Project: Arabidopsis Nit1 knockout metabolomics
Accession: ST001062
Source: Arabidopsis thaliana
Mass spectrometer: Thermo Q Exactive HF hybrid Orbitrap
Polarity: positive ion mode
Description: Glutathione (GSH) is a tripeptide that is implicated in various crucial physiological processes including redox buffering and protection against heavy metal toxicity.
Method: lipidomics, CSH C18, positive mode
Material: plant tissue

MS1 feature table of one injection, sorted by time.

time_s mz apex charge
303 808.5484 1.9e6 1
303 192.6413 1.4e6 -
303 795.5774 1.3e6 2
303 383.3679 1.0e6 1
303 784.9865 9.5e5 -
303 192.8924 6.4e5 -
303 608.5263 5.9e5 -
303 404.7788 5.3e5 -
303 814.5610 4.7e5 -
303 960.6622 3.8e6 1
303 618.5181 2.9e6 -
303 754.5390 1.7e6 1
303 910.5406 1.1e6 -
303 909.5386 1.1e6 -
303 822.5407 4.0e5 -
304 761.2018 7.2e5 -
304 807.0698 4.1e5 -
305 792.5761 2.0e6 1
305 603.5352 1.6e6 1
305 925.5273 1.1e6 1
305 762.2008 5.9e5 -
305 324.2173 2.3e6 1
305 824.6262 1.9e6 1
305 301.1412 1.4e6 1
305 965.6188 1.3e6 1
305 599.5041 9.8e5 1
305 760.2023 8.7e5 -
305 905.5066 8.2e5 1
305 156.1133 7.6e5 -
305 436.3424 6.0e5 -
305 903.5631 5.7e5 -
305 478.3896 5.4e5 -
305 209.0811 5.1e5 -
305 191.0705 4.2e5 -
305 199.1506 3.3e5 -
306 236.1679 1.5e6 -
306 300.1449 8.8e5 -
306 187.0618 6.9e5 -
306 766.5354 5.7e5 -
306 823.6052 5.4e5 -
306 817.5230 1.1e6 1
306 366.2644 9.2e5 1
306 279.1519 4.7e5 -
306 188.0550 3.9e5 -
306 187.0578 3.7e5 -
307 738.5051 4.2e6 1
307 586.4385 5.4e5 1
307 832.5837 5.2e5 -
307 376.3426 3.5e5 -
307 925.2711 6.1e5 1
307 160.0229 5.6e5 -
307 144.1748 3.4e5 -
307 141.0005 3.5e6 -
307 214.1018 1.3e6 -
307 214.1056 4.6e5 -
308 214.0708 3.5e5 -
308 179.3832 2.8e6 -
308 803.6305 1.1e6 -
308 179.6289 1.0e6 -
308 202.6468 7.7e5 -
308 179.6337 6.4e5 -
308 716.1909 5.2e5 -
308 202.6524 4.7e5 -
308 202.8978 3.9e5 -
309 171.1494 5.8e5 -
309 554.5152 1.3e6 1
310 895.5215 6.1e5 -
310 565.5200 5.1e5 -
310 196.1487 3.2e6 2
310 196.3937 2.6e6 -
310 196.3995 1.6e6 -
310 923.5176 6.6e5 -
310 922.6417 3.3e5 -
310 840.5872 1.9e6 1
310 184.0736 7.7e5 -
310 233.1124 5.6e5 -
311 619.5302 3.4e6 1
311 341.3055 9.0e5 -
311 335.2585 7.4e5 -
311 240.1615 4.0e5 -
312 601.5195 7.2e5 -
312 392.7785 5.2e5 -
312 764.5221 2.1e6 1
312 556.5307 1.7e6 1
312 756.5546 1.4e6 1
312 832.5840 5.1e5 1
312 212.0743 3.4e5 -
313 445.3682 3.2e6 1
313 827.5650 3.1e6 1
313 814.5603 2.7e6 1
313 644.5624 9.3e5 1
313 801.5497 8.1e5 -
313 643.5307 8.1e5 1
313 580.4937 7.4e5 1
313 478.3899 6.6e5 -
313 185.6314 5.9e5 -
313 165.0914 5.5e5 -
313 436.3426 5.0e5 -
313 765.6187 4.9e5 -
313 585.4301 3.8e5 -
313 185.6365 3.5e5 -
313 991.6353 5.7e5 1
313 367.2678 4.0e5 -
313 194.1212 3.7e5 -
314 885.5542 3.9e6 1
314 986.6799 8.1e5 1
314 778.5963 5.4e5 1
315 749.5343 1.7e6 1
315 226.8838 1.5e6 2
315 836.6366 6.9e5 -
315 1009.6482 5.2e5 -
315 226.8766 2.4e6 2
315 227.1272 1.8e6 -
315 227.1344 1.1e6 2
315 909.4184 6.5e5 -
316 994.6285 1.8e6 1
316 908.6326 1.0e6 1
316 1008.6450 6.0e5 -
317 629.2258 4.5e5 -
317 214.1056 4.2e5 -
317 771.5162 1.3e6 1
317 206.0896 9.3e5 -
317 826.5955 4.0e5 -
317 214.1459 3.5e5 -
318 392.7783 3.9e6 2
318 953.6171 2.5e6 1
318 948.6617 1.9e6 1
318 921.5046 8.6e5 1
318 794.5690 7.2e5 -
318 887.4957 6.4e5 -
318 792.5625 6.3e5 -
318 800.6557 6.1e5 1
318 228.1052 5.9e5 -
318 575.5048 4.9e5 -
318 304.2103 4.1e5 -
318 715.5102 3.9e5 -
318 193.1432 3.7e5 -
318 939.6001 3.3e5 -
318 953.5297 2.8e6 1
318 814.5589 9.1e5 -
318 765.6177 6.8e5 -
318 738.5068 4.4e5 -
318 212.0744 4.1e5 -
319 580.4942 3.7e6 1
319 887.5678 2.1e6 1
319 704.5233 1.8e6 1
319 759.5743 1.5e6 -
319 812.6172 1.4e6 1
319 888.5036 1.0e6 -
319 585.4504 9.6e5 1
319 690.5085 8.1e5 1
319 740.5222 4.9e5 -
319 747.6085 3.6e5 1
319 381.2984 3.5e5 -
319 589.4836 3.3e5 -
319 185.6313 1.6e6 -
319 131.1625 1.4e6 -
319 185.6366 1.0e6 -
319 769.4897 9.4e5 1
319 714.5073 7.6e5 -
319 185.8821 6.8e5 -
319 797.5187 4.3e5 -
319 185.8874 4.0e5 -
320 756.5541 1.9e6 1
320 888.6308 1.2e6 1
320 903.5650 1.1e6 1
320 746.5778 8.6e5 1
320 601.5191 8.3e5 1
320 583.4154 8.3e5 1
320 766.6220 3.9e5 -
320 611.4650 1.4e6 1
320 751.5333 1.3e6 1
320 911.4883 7.6e5 1
320 820.5833 6.2e5 1
320 188.0550 5.6e5 -
320 605.5153 4.5e5 -
320 867.5437 3.8e5 -
320 786.5040 9.2e5 1
320 812.5813 5.1e5 1
320 605.5505 4.5e5 1
320 745.5928 3.9e5 -
321 324.2173 3.2e6 -
321 551.4258 6.0e5 -
321 933.5753 5.6e5 1
321 214.0804 1.4e6 -
322 445.3681 1.1e6 1
322 406.7941 5.1e5 -
322 407.2960 4.3e5 -
322 436.3425 8.9e5 -
322 413.2667 8.4e5 -
323 301.1413 3.3e6 1
323 214.1016 1.1e6 -
323 214.1056 6.0e5 -
323 484.4520 5.7e5 1
323 214.0326 3.3e5 -
323 325.2209 6.4e5 -
323 214.0743 4.4e5 -
323 551.5045 4.0e5 -
323 214.1090 3.6e5 -
324 815.5659 2.1e6 1
324 567.4206 1.8e6 1
324 740.5477 5.3e5 -
324 472.4367 3.8e5 -
324 810.6092 1.9e6 1
324 653.4550 1.7e6 1
324 522.5980 1.6e6 1
324 659.5368 1.1e6 -
325 615.4995 2.9e6 1
325 158.1284 8.4e5 -
325 335.2583 5.8e5 -
325 158.1326 5.3e5 -
325 597.4888 4.4e5 -
325 158.3793 3.8e5 -
325 702.6050 3.2e5 -
325 163.1330 1.8e6 -
325 788.6260 1.6e6 1
325 773.5316 1.6e6 1
325 538.5202 3.8e5 -
326 784.5451 1.8e6 1
326 772.0775 7.5e5 -
326 814.6415 4.9e5 -
326 931.5603 4.6e5 -
327 190.3937 3.5e6 -
327 190.3992 2.1e6 -
327 184.0736 1.2e6 -
327 190.6445 7.8e5 -
327 760.2067 7.7e5 2
327 234.1618 4.5e5 -
327 195.1575 4.1e5 -
327 311.2583 3.4e6 1
328 337.2739 3.3e6 1
328 593.5146 3.2e6 1
328 577.5199 2.0e6 1
328 193.1449 9.7e5 -
328 508.5457 8.1e5 -
328 755.5671 7.1e5 -
328 193.1504 6.0e5 -
328 193.3960 4.8e5 -
328 610.5403 4.2e5 -
328 800.6255 2.9e6 1
328 793.5227 6.5e5 1
328 247.1669 5.2e5 -
328 411.3630 4.8e5 -
329 214.1478 3.4e5 -
329 756.5543 1.3e6 1
330 214.0711 3.8e5 -
330 302.1445 3.4e5 -
330 808.5838 4.0e6 1
330 141.0006 3.8e6 1
330 144.1749 4.5e5 -
331 556.5308 1.5e6 1
332 864.2695 3.7e5 -
332 930.5074 1.9e6 1
332 594.5101 1.4e6 1
332 886.5566 1.1e6 -
332 619.5302 9.2e5 1
332 906.5170 8.9e5 -
332 226.8766 7.7e5 2
332 826.6417 6.4e5 1
332 601.5194 6.0e5 -
332 629.2256 5.5e5 1
332 834.2208 5.4e5 -
332 227.1272 5.2e5 -
332 835.2233 5.1e5 1
332 692.5231 4.7e5 1
332 226.8838 4.3e5 2
332 994.6283 4.0e5 1
332 919.5604 3.3e5 -
332 840.6570 7.8e5 1
333 552.4331 2.6e6 1
333 658.5412 5.2e5 1
333 901.5474 3.5e5 1
333 929.5047 2.6e6 -
334 810.6253 6.1e5 1
334 214.1460 3.7e5 -
334 606.5098 3.6e5 -
335 746.5710 3.3e5 -
335 196.6469 4.1e6 2
335 196.6527 2.5e6 2
335 809.0849 2.1e6 1
335 196.8976 1.9e6 -
335 196.9035 1.2e6 -
335 876.5721 7.5e5 1
335 824.5571 6.0e5 1
335 304.2122 4.2e5 -
335 866.5422 3.7e5 1
336 797.5916 2.0e6 2
336 816.5758 1.9e6 1
336 184.0736 6.8e5 -
336 799.0961 5.6e5 -
336 787.0062 3.2e5 -
336 962.6787 3.7e6 1
336 811.5935 4.2e5 -
337 132.1384 3.7e5 -
337 732.5551 3.4e5 1
338 780.5537 3.5e5 -
338 203.1508 3.4e5 -
338 902.6491 2.5e6 1
338 740.5206 2.1e6 1
338 834.2211 1.7e6 1
338 834.5998 2.9e6 1
338 159.0113 7.1e5 -
338 998.2903 7.1e5 1
338 762.5028 6.3e5 1
338 924.6314 4.3e5 1
338 838.5585 3.3e5 -
339 436.3426 8.3e5 -
339 826.6402 4.0e5 1
339 610.1851 1.7e6 1
339 619.5304 6.6e5 1
340 800.6567 1.1e6 1
340 668.6199 6.0e5 1
340 819.5389 4.9e5 1
340 582.5100 4.8e5 -
340 889.5117 3.3e5 -
340 214.1090 3.3e5 -
340 414.3735 8.2e5 1
340 587.4654 4.0e5 1
340 414.2702 3.5e5 -
340 629.5670 3.5e5 -
341 611.5564 4.5e5 -
341 413.2668 1.2e6 -
341 883.5396 8.6e5 1
341 325.2209 6.2e5 -
342 929.6164 4.9e5 1
342 656.5834 4.9e5 1
342 903.5639 3.5e5 1
342 913.5103 3.9e6 1
342 890.5206 1.4e6 -
342 209.0811 4.8e5 -
343 829.5816 3.4e6 1
343 824.6258 1.8e6 1
343 978.6336 7.8e5 1
343 905.5795 5.4e5 1
343 869.5591 5.0e5 1
343 774.2549 4.6e5 1
344 214.0803 1.4e6 -
345 151.0756 4.0e5 -
345 749.6241 3.9e6 1
345 789.6167 2.1e6 1
345 812.6932 1.2e6 1
345 767.6318 7.0e5 1
345 888.5707 4.4e5 -
346 850.6393 1.9e6 1
346 828.6567 1.5e6 1
346 788.5188 1.1e6 1
346 547.3463 9.9e5 1
346 758.5704 6.8e5 1
346 769.4875 4.9e5 -
346 796.5843 4.5e5 1
346 760.5846 4.4e5 -
346 955.6330 4.4e5 -
346 186.1353 3.7e5 -
346 214.1020 1.3e6 -
346 532.4403 3.7e6 1
346 515.4136 1.0e6 1
346 791.5659 6.6e5 -
346 537.5364 4.0e5 -
347 214.0743 6.1e5 -
347 560.4721 5.8e5 1
347 216.0948 8.6e5 -
348 540.5358 6.8e5 1
348 919.5590 6.2e5 1
348 770.5707 3.9e6 1
348 993.6497 2.6e6 1
348 868.6078 1.2e6 -
348 800.6175 1.1e6 1
348 792.5525 9.8e5 1
348 537.3957 9.5e5 1
348 988.6939 6.2e5 1
348 979.6172 5.1e5 -
348 834.6002 4.8e5 1
348 814.5342 3.6e5 -
349 350.2547 7.4e5 -
349 842.5919 2.1e6 1
349 451.3576 2.0e6 -
349 366.2644 1.4e6 1
349 551.4255 1.3e6 1
349 452.3629 1.1e6 1
349 864.5734 6.5e5 1
349 869.6103 6.5e5 -
349 209.0811 6.1e5 -
349 129.1024 4.6e5 -
349 890.5887 3.7e5 -
350 478.3898 8.5e5 1
350 191.0706 4.4e5 -
351 156.1134 1.0e6 1
351 258.0979 6.0e5 -
351 671.4400 8.6e5 1
351 228.1052 5.9e5 -
351 152.3793 5.5e5 -
351 678.6036 4.2e5 1
351 308.2078 3.6e5 -
351 230.1405 3.4e5 -
352 629.4553 2.8e6 1
352 662.5739 2.4e6 1
352 313.2739 2.2e6 1
352 784.6611 2.2e6 1
352 335.2583 2.1e6 1
352 236.1679 1.9e6 -
